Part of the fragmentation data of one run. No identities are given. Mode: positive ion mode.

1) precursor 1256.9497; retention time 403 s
(120.086, 999)
(129.108, 991)
(136.082, 643)
(110.075, 588)
(284.135, 501)
(226.161, 418)
(189.132, 382)
(183.156, 359)
(226.128, 336)
(219.121, 310)
(244.105, 283)
(702.638, 283)
(685.140, 274)
(143.123, 260)

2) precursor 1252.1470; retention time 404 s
(129.107, 999)
(120.086, 955)
(110.077, 913)
(284.137, 898)
(136.079, 694)
(369.225, 568)
(183.157, 533)
(684.629, 479)
(141.109, 409)
(311.185, 366)
(159.095, 362)
(219.122, 359)
(324.146, 355)
(500.257, 351)

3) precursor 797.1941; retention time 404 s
(110.076, 999)
(129.108, 659)
(120.086, 587)
(185.174, 342)
(136.083, 273)
(209.113, 264)
(159.096, 190)
(141.109, 187)
(201.134, 186)
(298.156, 179)
(212.113, 174)
(216.109, 173)
(767.473, 169)
(175.126, 167)

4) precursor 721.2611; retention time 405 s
(110.076, 999)
(120.086, 775)
(129.108, 716)
(209.113, 453)
(185.172, 334)
(136.082, 305)
(159.098, 250)
(141.109, 228)
(238.131, 214)
(181.116, 207)
(169.104, 199)
(173.135, 168)
(654.391, 165)
(187.082, 161)

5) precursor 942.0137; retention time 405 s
(129.107, 999)
(120.087, 982)
(216.106, 389)
(824.050, 303)
(823.549, 286)
(215.148, 276)
(259.117, 271)
(110.076, 266)
(356.162, 241)
(716.473, 237)
(242.161, 236)
(159.096, 228)
(102.060, 216)
(889.569, 203)

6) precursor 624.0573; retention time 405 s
(622.057, 999)
(540.030, 141)
(478.010, 67)
(456.006, 46)
(558.039, 39)
(393.988, 37)
(476.014, 30)
(413.994, 27)
(624.058, 25)
(415.990, 22)

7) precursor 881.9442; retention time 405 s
(120.086, 999)
(129.108, 731)
(259.119, 278)
(716.972, 243)
(216.107, 208)
(356.159, 205)
(824.046, 202)
(823.547, 200)
(173.137, 197)
(243.148, 193)
(187.151, 192)
(277.128, 174)
(316.117, 174)
(317.163, 173)

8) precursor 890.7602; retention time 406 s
(110.075, 999)
(129.107, 847)
(185.170, 711)
(120.084, 548)
(169.101, 357)
(209.108, 251)
(213.165, 245)
(298.144, 241)
(201.128, 225)
(157.103, 219)
(136.080, 204)
(159.090, 197)
(254.156, 193)
(283.144, 182)

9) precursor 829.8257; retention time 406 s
(120.084, 999)
(129.106, 953)
(716.470, 336)
(216.104, 310)
(136.079, 291)
(716.963, 267)
(187.149, 265)
(173.135, 252)
(231.106, 236)
(242.161, 224)
(259.113, 210)
(181.067, 202)
(226.087, 197)
(186.129, 195)

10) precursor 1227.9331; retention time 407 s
(129.105, 999)
(136.080, 684)
(284.134, 682)
(120.086, 568)
(183.154, 358)
(656.604, 308)
(110.076, 299)
(102.058, 286)
(189.128, 286)
(324.167, 277)
(152.060, 272)
(347.183, 267)
(103.057, 258)
(202.129, 257)

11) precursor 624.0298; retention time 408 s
(622.029, 999)
(540.006, 148)
(477.988, 63)
(558.015, 46)
(393.971, 44)
(415.971, 34)
(475.996, 32)
(455.986, 29)
(624.034, 26)
(331.955, 25)
(413.977, 25)
(541.004, 21)

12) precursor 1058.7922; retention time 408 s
(129.102, 999)
(110.070, 668)
(136.076, 637)
(284.129, 544)
(120.082, 504)
(213.090, 448)
(156.077, 440)
(251.152, 372)
(220.109, 343)
(790.425, 333)
(351.215, 292)
(237.133, 272)
(350.214, 272)
(357.143, 269)

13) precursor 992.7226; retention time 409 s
(110.072, 999)
(136.076, 958)
(129.104, 847)
(237.133, 688)
(120.082, 637)
(159.095, 516)
(350.223, 458)
(229.120, 391)
(451.271, 359)
(284.131, 338)
(166.063, 321)
(238.138, 312)
(319.139, 306)
(226.158, 302)

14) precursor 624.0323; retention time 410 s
(622.033, 999)
(540.009, 142)
(477.991, 65)
(558.018, 52)
(455.989, 41)
(393.972, 38)
(624.037, 34)
(413.979, 32)
(475.996, 31)
(415.976, 26)
(331.956, 25)

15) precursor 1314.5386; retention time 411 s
(120.081, 999)
(129.102, 872)
(136.076, 742)
(284.123, 670)
(730.657, 556)
(189.124, 505)
(138.053, 492)
(110.071, 421)
(191.120, 386)
(974.187, 374)
(274.093, 370)
(656.598, 333)
(685.116, 310)
(731.660, 310)

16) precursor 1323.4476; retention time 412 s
(129.103, 999)
(136.076, 673)
(284.126, 635)
(120.082, 621)
(138.056, 580)
(685.111, 569)
(185.165, 503)
(274.097, 471)
(397.210, 471)
(152.059, 449)
(656.348, 438)
(242.150, 435)
(110.072, 427)
(609.815, 427)

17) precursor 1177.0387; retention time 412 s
(129.102, 999)
(120.082, 944)
(138.056, 636)
(168.066, 468)
(716.957, 388)
(204.082, 371)
(189.123, 342)
(136.077, 341)
(126.054, 312)
(484.286, 278)
(529.210, 268)
(656.607, 268)
(244.092, 264)
(284.127, 264)

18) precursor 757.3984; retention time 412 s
(129.104, 999)
(110.072, 911)
(120.082, 891)
(136.078, 655)
(159.090, 454)
(187.142, 334)
(213.090, 320)
(209.103, 310)
(237.137, 297)
(209.139, 281)
(201.093, 257)
(166.064, 238)
(171.113, 236)
(141.104, 229)

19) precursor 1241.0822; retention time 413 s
(129.103, 999)
(120.081, 930)
(284.127, 699)
(302.208, 505)
(226.153, 502)
(656.603, 502)
(204.087, 457)
(366.137, 446)
(185.133, 433)
(141.106, 430)
(201.123, 420)
(189.130, 409)
(649.323, 399)
(563.276, 393)

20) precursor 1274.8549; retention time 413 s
(120.082, 999)
(129.104, 762)
(136.077, 760)
(631.813, 539)
(284.123, 485)
(231.099, 453)
(212.138, 380)
(226.123, 370)
(110.073, 366)
(366.143, 363)
(702.620, 359)
(274.095, 345)
(189.128, 342)
(631.551, 340)

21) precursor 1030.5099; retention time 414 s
(159.095, 999)
(120.082, 859)
(136.077, 740)
(475.289, 652)
(129.105, 647)
(344.168, 508)
(130.066, 493)
(104.053, 458)
(110.069, 448)
(245.097, 354)
(413.182, 335)
(246.186, 308)
(173.131, 294)
(183.154, 294)

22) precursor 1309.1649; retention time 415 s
(136.076, 999)
(120.082, 797)
(129.104, 762)
(189.124, 724)
(284.123, 721)
(132.102, 573)
(159.088, 563)
(110.073, 543)
(684.876, 487)
(186.079, 419)
(686.776, 419)
(200.107, 404)
(369.216, 397)
(405.192, 395)

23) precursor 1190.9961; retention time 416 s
(120.080, 999)
(129.102, 783)
(189.120, 534)
(244.094, 401)
(201.125, 397)
(282.149, 340)
(684.833, 332)
(242.115, 313)
(284.123, 304)
(136.075, 302)
(190.135, 287)
(226.122, 285)
(102.053, 283)
(110.073, 283)

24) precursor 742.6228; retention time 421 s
(120.083, 999)
(159.094, 963)
(129.105, 912)
(136.080, 333)
(209.108, 258)
(130.067, 252)
(201.131, 251)
(199.114, 219)
(157.100, 216)
(155.084, 203)
(288.140, 201)
(110.072, 194)
(103.056, 180)
(286.130, 171)

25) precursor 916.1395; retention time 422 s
(129.106, 999)
(120.084, 576)
(159.096, 509)
(136.081, 433)
(213.094, 229)
(130.068, 202)
(155.086, 188)
(254.156, 163)
(275.181, 161)
(427.197, 160)
(284.132, 150)
(102.057, 142)
(110.075, 141)
(173.096, 140)

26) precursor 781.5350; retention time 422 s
(129.106, 999)
(159.096, 773)
(120.084, 718)
(136.080, 364)
(130.068, 258)
(169.140, 179)
(186.097, 169)
(240.141, 167)
(200.146, 162)
(132.084, 159)
(297.165, 157)
(155.086, 157)
(171.120, 153)
(110.075, 152)

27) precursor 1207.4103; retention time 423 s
(129.107, 999)
(120.083, 584)
(284.134, 370)
(136.082, 319)
(141.103, 239)
(229.089, 223)
(159.097, 217)
(185.135, 215)
(514.230, 206)
(130.068, 201)
(169.102, 199)
(884.462, 194)
(894.012, 188)
(684.893, 183)

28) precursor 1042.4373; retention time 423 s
(244.101, 999)
(120.084, 707)
(357.150, 681)
(129.107, 515)
(246.116, 506)
(199.112, 479)
(470.237, 459)
(133.066, 322)
(229.089, 316)
(357.180, 286)
(227.109, 284)
(136.080, 277)
(216.104, 276)
(235.113, 273)

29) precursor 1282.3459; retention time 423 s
(244.100, 999)
(120.085, 672)
(357.152, 670)
(246.116, 497)
(136.079, 423)
(229.089, 360)
(226.091, 322)
(470.240, 322)
(129.106, 268)
(191.110, 268)
(102.057, 256)
(228.143, 239)
(216.107, 237)
(278.121, 215)

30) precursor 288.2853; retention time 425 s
(288.286, 999)
(106.086, 532)
(122.113, 162)
(158.057, 142)
(112.994, 136)
(151.048, 134)
(161.141, 134)
(190.866, 126)
(172.069, 124)
(175.012, 121)
(242.240, 116)
(135.002, 115)
(171.114, 115)
(143.040, 113)

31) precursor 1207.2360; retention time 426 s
(129.099, 999)
(120.080, 541)
(136.075, 480)
(159.089, 473)
(213.156, 430)
(649.842, 413)
(204.080, 395)
(656.592, 389)
(138.057, 382)
(624.561, 345)
(213.083, 339)
(101.069, 324)
(357.178, 319)
(284.121, 308)

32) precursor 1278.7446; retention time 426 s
(357.133, 999)
(244.090, 873)
(136.075, 688)
(120.079, 612)
(229.076, 602)
(228.135, 455)
(129.101, 404)
(110.071, 395)
(364.137, 388)
(357.167, 385)
(159.091, 373)
(470.220, 343)
(201.123, 340)
(226.086, 331)

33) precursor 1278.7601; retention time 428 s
(120.082, 999)
(244.091, 608)
(129.104, 538)
(244.137, 475)
(357.138, 429)
(596.174, 408)
(204.090, 395)
(229.081, 357)
(245.081, 353)
(357.169, 353)
(284.127, 345)
(227.103, 305)
(136.075, 299)
(215.137, 297)

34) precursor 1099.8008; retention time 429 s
(159.089, 999)
(136.075, 980)
(129.104, 899)
(204.085, 511)
(110.072, 353)
(120.081, 347)
(183.152, 331)
(284.127, 327)
(226.116, 298)
(285.122, 282)
(563.298, 278)
(270.182, 272)
(169.130, 261)
(572.235, 245)

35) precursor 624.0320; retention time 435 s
(622.029, 999)
(540.006, 153)
(477.989, 69)
(558.016, 54)
(393.971, 53)
(455.986, 34)
(331.953, 33)
(475.992, 33)
(624.035, 32)
(413.976, 29)
(415.972, 28)
(541.006, 23)

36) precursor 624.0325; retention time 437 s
(622.030, 999)
(540.006, 155)
(477.990, 74)
(558.015, 58)
(393.968, 44)
(475.994, 41)
(455.986, 38)
(413.975, 30)
(415.972, 28)
(331.955, 26)
(624.035, 24)
(289.943, 22)

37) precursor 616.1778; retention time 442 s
(616.176, 999)
(557.163, 423)
(558.165, 148)
(614.177, 93)
(556.177, 45)
(120.082, 40)
(555.165, 39)
(498.155, 31)
(559.168, 26)
(337.196, 26)
(539.998, 22)
(490.767, 22)
(541.593, 21)
(322.659, 20)

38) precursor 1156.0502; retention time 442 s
(136.075, 999)
(120.080, 524)
(129.101, 477)
(185.130, 292)
(138.050, 287)
(276.143, 269)
(488.219, 257)
(102.056, 255)
(244.088, 253)
(284.124, 235)
(284.197, 230)
(448.258, 228)
(456.252, 228)
(121.082, 220)

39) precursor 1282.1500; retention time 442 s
(136.076, 999)
(129.102, 768)
(120.080, 734)
(284.121, 581)
(203.108, 505)
(101.072, 447)
(130.107, 429)
(314.115, 405)
(616.200, 344)
(189.128, 326)
(656.607, 323)
(138.052, 315)
(695.343, 315)
(159.097, 313)

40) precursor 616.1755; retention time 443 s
(616.176, 999)
(557.163, 511)
(558.165, 223)
(614.180, 56)
(559.166, 53)
(498.149, 43)
(556.177, 24)
(555.172, 19)
(543.151, 19)
(499.149, 17)
(496.158, 12)
(556.253, 11)
(601.140, 11)

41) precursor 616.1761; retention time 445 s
(616.176, 999)
(557.163, 556)
(558.165, 192)
(614.179, 85)
(498.148, 47)
(555.167, 42)
(559.164, 35)
(543.151, 15)
(499.152, 14)

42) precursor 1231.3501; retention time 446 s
(615.168, 999)
(616.172, 783)
(1231.343, 350)
(617.178, 297)
(571.183, 257)
(136.076, 251)
(129.102, 222)
(143.118, 190)
(159.088, 182)
(120.083, 177)
(326.165, 163)
(411.233, 143)
(168.063, 139)
(284.122, 135)

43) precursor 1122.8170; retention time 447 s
(326.171, 999)
(136.076, 800)
(120.081, 740)
(454.230, 644)
(315.130, 617)
(204.134, 583)
(794.402, 550)
(907.482, 482)
(314.117, 481)
(525.266, 432)
(244.093, 432)
(1020.570, 391)
(183.148, 389)
(631.336, 372)

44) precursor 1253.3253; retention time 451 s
(616.176, 999)
(136.077, 466)
(138.056, 440)
(129.105, 355)
(656.586, 355)
(284.128, 312)
(204.083, 292)
(615.168, 247)
(120.079, 239)
(130.107, 232)
(617.180, 232)
(280.157, 218)
(632.346, 216)
(1231.337, 214)

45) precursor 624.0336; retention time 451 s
(622.030, 999)
(540.005, 139)
(477.990, 66)
(558.013, 60)
(475.993, 48)
(393.971, 35)
(415.973, 33)
(455.989, 28)
(541.008, 28)
(624.035, 26)
(413.975, 25)
(351.959, 22)

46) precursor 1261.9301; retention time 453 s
(326.171, 999)
(794.406, 755)
(120.082, 747)
(136.076, 683)
(129.102, 673)
(204.134, 639)
(314.119, 587)
(631.338, 529)
(741.322, 500)
(1020.567, 430)
(525.258, 429)
(315.128, 382)
(211.146, 360)
(616.180, 350)

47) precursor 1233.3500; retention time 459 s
(615.164, 999)
(616.178, 581)
(571.175, 379)
(129.103, 366)
(138.055, 310)
(120.079, 270)
(1231.361, 246)
(183.145, 240)
(370.205, 210)
(204.085, 194)
(1233.350, 185)
(270.123, 183)
(610.342, 179)
(666.905, 174)

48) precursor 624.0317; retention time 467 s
(622.029, 999)
(540.005, 161)
(477.988, 58)
(558.014, 52)
(393.971, 45)
(455.987, 43)
(475.993, 37)
(624.032, 30)
(415.974, 26)
(331.952, 25)
(413.977, 24)
(351.960, 23)
(541.007, 20)

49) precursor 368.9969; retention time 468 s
(268.262, 999)
(229.106, 189)
(211.209, 151)
(285.879, 151)
(287.038, 123)
(340.241, 116)
(235.998, 115)
(361.797, 115)
(211.094, 113)
(231.014, 113)
(100.966, 109)
(229.919, 109)
(252.906, 107)
(299.155, 107)

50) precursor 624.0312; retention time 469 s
(622.029, 999)
(540.006, 175)
(477.990, 84)
(558.014, 55)
(393.970, 54)
(455.988, 43)
(415.971, 40)
(475.992, 39)
(413.975, 36)
(624.031, 32)
(331.954, 29)
(541.007, 24)
(333.947, 20)

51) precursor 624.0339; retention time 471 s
(622.029, 999)
(540.006, 163)
(477.988, 74)
(558.016, 62)
(393.971, 50)
(475.993, 42)
(415.970, 34)
(455.986, 33)
(624.032, 32)
(413.975, 28)
(331.952, 25)

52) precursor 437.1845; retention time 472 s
(437.185, 999)
(303.114, 167)
(141.959, 100)
(249.115, 62)
(142.961, 61)
(394.866, 57)
(223.236, 56)
(266.163, 56)
(176.991, 55)
(244.111, 55)
(271.131, 55)
(159.074, 55)
(235.914, 54)
(241.164, 54)

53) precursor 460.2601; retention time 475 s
(119.083, 999)
(135.077, 346)
(129.052, 253)
(111.042, 247)
(107.085, 197)
(120.088, 151)
(140.900, 131)
(145.093, 128)
(382.837, 113)
(169.998, 103)
(266.857, 93)
(287.929, 93)
(182.054, 91)
(415.200, 90)

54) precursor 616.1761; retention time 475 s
(616.177, 999)
(557.161, 523)
(558.165, 175)
(614.181, 113)
(559.165, 49)
(555.166, 40)
(498.154, 36)
(543.143, 19)
(557.320, 14)
(544.140, 14)
(557.281, 14)
(613.366, 13)
(152.059, 13)
(398.754, 13)

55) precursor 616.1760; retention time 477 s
(616.175, 999)
(557.163, 517)
(558.163, 213)
(614.182, 92)
(498.145, 57)
(559.165, 49)
(555.167, 43)
(556.167, 39)
(499.143, 26)
(601.151, 25)
(540.009, 18)
(331.958, 15)
(215.046, 15)
(492.419, 14)

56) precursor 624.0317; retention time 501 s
(622.030, 999)
(540.005, 157)
(477.989, 74)
(558.014, 57)
(475.994, 41)
(393.972, 39)
(455.989, 35)
(624.032, 31)
(413.976, 29)
(331.955, 25)
(415.970, 24)

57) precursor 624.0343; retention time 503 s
(622.029, 999)
(540.005, 136)
(477.987, 67)
(558.016, 55)
(393.970, 45)
(475.994, 42)
(455.986, 31)
(624.029, 31)
(351.959, 26)
(413.979, 22)

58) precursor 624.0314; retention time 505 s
(622.029, 999)
(540.004, 157)
(477.988, 61)
(558.014, 56)
(475.992, 37)
(393.971, 37)
(415.968, 28)
(455.987, 25)
(331.954, 25)
(624.029, 23)

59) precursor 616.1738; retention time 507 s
(616.177, 999)
(557.161, 676)
(558.165, 224)
(555.164, 192)
(104.105, 103)
(557.282, 103)
(614.191, 101)
(557.989, 100)
(129.102, 91)
(413.966, 75)
(282.992, 72)
(389.034, 72)
(498.144, 72)
(540.008, 65)

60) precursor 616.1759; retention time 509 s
(616.177, 999)
(557.162, 404)
(558.166, 125)
(614.174, 125)
(555.171, 83)
(559.166, 81)
(477.991, 74)
(102.076, 65)
(455.971, 65)
(558.017, 62)
(473.237, 59)
(455.102, 54)
(105.031, 53)
(120.077, 53)

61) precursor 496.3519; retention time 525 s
(184.079, 999)
(104.110, 193)
(496.350, 130)
(125.003, 73)
(185.081, 54)
(313.279, 45)
(478.339, 39)
(258.116, 23)

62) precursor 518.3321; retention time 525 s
(459.257, 999)
(184.078, 596)
(104.109, 434)
(146.985, 271)
(313.280, 249)
(460.259, 216)
(518.333, 135)
(314.281, 67)
(125.002, 49)
(478.337, 48)
(415.227, 39)
(105.114, 30)
(461.259, 29)
(479.338, 28)

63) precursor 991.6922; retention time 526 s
(496.350, 999)
(497.352, 297)
(184.078, 271)
(104.109, 164)
(991.688, 127)
(478.336, 70)
(498.355, 39)
(510.364, 28)
(479.339, 21)
(599.446, 21)

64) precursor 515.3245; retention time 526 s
(459.258, 999)
(104.109, 492)
(313.278, 205)
(146.984, 188)
(478.343, 148)
(460.261, 139)
(184.077, 80)
(240.104, 59)
(479.346, 51)
(419.190, 49)
(478.270, 42)
(105.112, 38)
(449.201, 37)
(180.958, 37)

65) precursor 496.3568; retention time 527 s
(184.081, 999)
(104.110, 187)
(496.354, 116)
(125.004, 76)
(185.082, 58)
(313.283, 41)
(478.342, 33)
(258.118, 24)
(166.067, 23)

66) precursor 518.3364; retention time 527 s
(459.261, 999)
(104.110, 510)
(184.079, 473)
(146.986, 283)
(313.281, 252)
(460.266, 245)
(518.334, 177)
(314.288, 73)
(461.269, 70)
(240.105, 60)
(162.953, 50)
(478.340, 48)
(125.003, 45)
(415.233, 39)

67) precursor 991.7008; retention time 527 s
(496.353, 999)
(184.079, 340)
(497.357, 321)
(104.110, 182)
(991.698, 92)
(478.341, 73)
(498.360, 58)
(479.345, 26)
(599.453, 21)

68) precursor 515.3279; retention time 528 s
(459.262, 999)
(104.109, 616)
(313.284, 290)
(478.344, 285)
(146.986, 253)
(460.264, 128)
(184.080, 126)
(162.951, 107)
(314.289, 70)
(485.797, 69)
(334.968, 67)
(240.104, 65)
(486.802, 60)
(479.339, 59)

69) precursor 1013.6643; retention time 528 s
(518.328, 999)
(104.109, 727)
(459.256, 510)
(496.342, 344)
(519.335, 330)
(120.083, 261)
(184.076, 156)
(1013.664, 153)
(520.333, 139)
(478.327, 127)
(129.105, 125)
(460.257, 111)
(268.237, 102)
(313.274, 102)

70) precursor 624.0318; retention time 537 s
(622.028, 999)
(540.006, 158)
(477.988, 81)
(558.016, 80)
(393.970, 44)
(455.990, 39)
(475.994, 36)
(413.975, 32)
(624.033, 31)
(415.975, 31)
(331.953, 26)
(541.004, 23)
(351.957, 22)

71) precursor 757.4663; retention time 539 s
(757.468, 999)
(184.073, 238)
(129.105, 168)
(120.080, 160)
(211.149, 124)
(136.081, 123)
(438.297, 105)
(132.081, 103)
(240.145, 100)
(185.074, 96)
(186.171, 95)
(184.103, 90)
(402.243, 86)
(284.288, 82)

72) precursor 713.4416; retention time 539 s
(713.443, 999)
(136.074, 53)
(130.066, 49)
(184.075, 46)
(440.283, 43)
(104.104, 42)
(438.298, 42)
(589.346, 39)
(497.186, 39)
(421.288, 37)
(201.123, 36)
(544.154, 34)
(569.325, 34)
(129.099, 34)

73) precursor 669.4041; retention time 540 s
(669.403, 999)
(622.017, 269)
(623.019, 110)
(443.248, 71)
(522.355, 63)
(104.104, 49)
(539.999, 42)
(136.068, 40)
(238.060, 40)
(112.054, 37)
(137.090, 36)
(120.079, 36)
(264.257, 36)
(387.209, 35)

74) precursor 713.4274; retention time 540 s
(713.428, 999)
(120.076, 83)
(485.259, 75)
(215.107, 74)
(184.065, 63)
(266.284, 59)
(654.335, 57)
(129.098, 51)
(355.212, 47)
(406.340, 44)
(424.214, 44)
(519.602, 44)
(290.159, 44)
(639.678, 44)

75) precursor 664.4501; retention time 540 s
(622.013, 999)
(277.215, 491)
(233.185, 339)
(133.083, 277)
(184.073, 219)
(664.453, 194)
(278.209, 179)
(321.239, 173)
(219.124, 143)
(623.013, 143)
(647.429, 129)
(147.078, 128)
(219.919, 124)
(177.111, 113)

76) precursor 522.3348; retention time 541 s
(184.067, 999)
(104.103, 198)
(522.334, 102)
(124.995, 68)
(185.069, 55)
(339.276, 40)
(504.324, 34)
(258.100, 25)

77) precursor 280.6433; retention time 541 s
(184.066, 999)
(136.925, 657)
(162.941, 596)
(104.103, 438)
(112.985, 428)
(118.917, 393)
(124.995, 269)
(130.998, 226)
(192.950, 187)
(180.949, 185)
(166.061, 181)
(198.959, 172)
(135.913, 150)
(154.936, 148)

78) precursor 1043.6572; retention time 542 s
(522.332, 999)
(523.335, 280)
(184.066, 236)
(104.101, 185)
(1043.655, 136)
(504.324, 101)
(524.340, 57)
(536.352, 30)
(625.422, 30)
(385.154, 29)
(204.080, 25)
(120.074, 24)
(159.087, 23)
(485.253, 23)

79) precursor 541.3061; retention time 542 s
(485.242, 999)
(104.102, 603)
(146.977, 218)
(339.274, 192)
(504.318, 185)
(486.246, 183)
(340.277, 103)
(184.066, 81)
(539.316, 78)
(538.322, 78)
(541.299, 75)
(372.162, 60)
(210.967, 54)
(505.317, 50)

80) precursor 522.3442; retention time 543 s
(184.070, 999)
(104.105, 178)
(522.342, 137)
(124.997, 69)
(185.073, 57)
(504.333, 43)
(339.282, 41)
(258.105, 24)

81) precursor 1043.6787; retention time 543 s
(522.343, 999)
(104.105, 421)
(184.070, 293)
(1043.681, 232)
(523.349, 205)
(524.356, 160)
(522.398, 96)
(504.336, 93)
(120.075, 86)
(226.149, 75)
(258.105, 71)
(485.260, 62)
(770.411, 61)
(834.751, 59)

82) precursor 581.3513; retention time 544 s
(581.352, 999)
(339.287, 112)
(152.056, 92)
(104.111, 80)
(184.067, 68)
(96.087, 58)
(158.038, 57)
(388.833, 54)
(239.161, 53)
(97.110, 52)
(213.107, 50)
(398.947, 50)
(508.697, 50)
(273.124, 49)

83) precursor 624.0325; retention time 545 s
(622.029, 999)
(540.005, 155)
(477.990, 55)
(558.013, 51)
(393.971, 40)
(475.993, 38)
(455.988, 37)
(413.975, 33)
(624.034, 29)
(541.009, 25)
(331.955, 25)
(351.961, 25)
(415.973, 21)

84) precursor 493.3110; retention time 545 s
(184.073, 999)
(493.312, 668)
(104.107, 161)
(313.275, 111)
(478.329, 99)
(125.000, 71)
(185.081, 52)
(163.015, 43)
(333.136, 42)
(403.292, 42)
(135.122, 38)
(258.112, 38)
(171.064, 36)
(155.012, 35)

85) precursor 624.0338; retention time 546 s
(622.029, 999)
(540.005, 162)
(477.989, 65)
(558.018, 44)
(393.971, 41)
(475.993, 36)
(455.986, 32)
(624.037, 30)
(413.978, 28)
(415.970, 24)
(541.010, 24)
(331.953, 21)

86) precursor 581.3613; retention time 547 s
(581.365, 999)
(385.275, 220)
(184.076, 178)
(291.148, 156)
(155.008, 147)
(238.936, 143)
(194.942, 140)
(330.945, 140)
(136.071, 133)
(350.413, 133)
(569.381, 126)
(285.955, 119)
(188.071, 116)
(251.205, 112)

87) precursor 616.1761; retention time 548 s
(616.177, 999)
(557.163, 443)
(558.165, 316)
(305.977, 170)
(214.126, 147)
(614.161, 141)
(339.287, 138)
(335.189, 136)
(393.019, 136)
(498.925, 134)
(559.151, 134)
(257.096, 129)
(104.111, 127)
(355.207, 127)

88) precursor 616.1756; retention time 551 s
(616.177, 999)
(557.156, 415)
(339.290, 228)
(614.149, 191)
(183.886, 161)
(347.173, 159)
(558.175, 153)
(540.006, 151)
(184.091, 147)
(430.245, 144)
(384.784, 140)
(415.988, 136)
(370.423, 132)
(471.707, 130)

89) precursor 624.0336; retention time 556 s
(622.030, 999)
(540.005, 142)
(477.990, 74)
(558.015, 43)
(393.970, 43)
(475.992, 40)
(624.035, 33)
(455.988, 30)
(413.978, 29)
(415.972, 29)

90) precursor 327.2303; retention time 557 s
(327.227, 999)
(325.216, 246)
(156.971, 166)
(111.082, 156)
(268.938, 156)
(155.012, 152)
(193.015, 137)
(161.097, 132)
(186.928, 132)
(132.993, 128)
(174.904, 126)
(238.080, 126)
(107.086, 124)
(243.887, 124)

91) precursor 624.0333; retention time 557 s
(622.028, 999)
(540.006, 151)
(477.990, 65)
(393.970, 57)
(558.013, 51)
(475.992, 44)
(415.971, 36)
(624.033, 34)
(455.987, 32)
(331.952, 30)
(541.005, 22)
(413.977, 21)

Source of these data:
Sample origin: Homo sapiens
Acquired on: maXis
Method: aqueous extract, maXis
Material: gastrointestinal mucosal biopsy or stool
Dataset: Human dataset
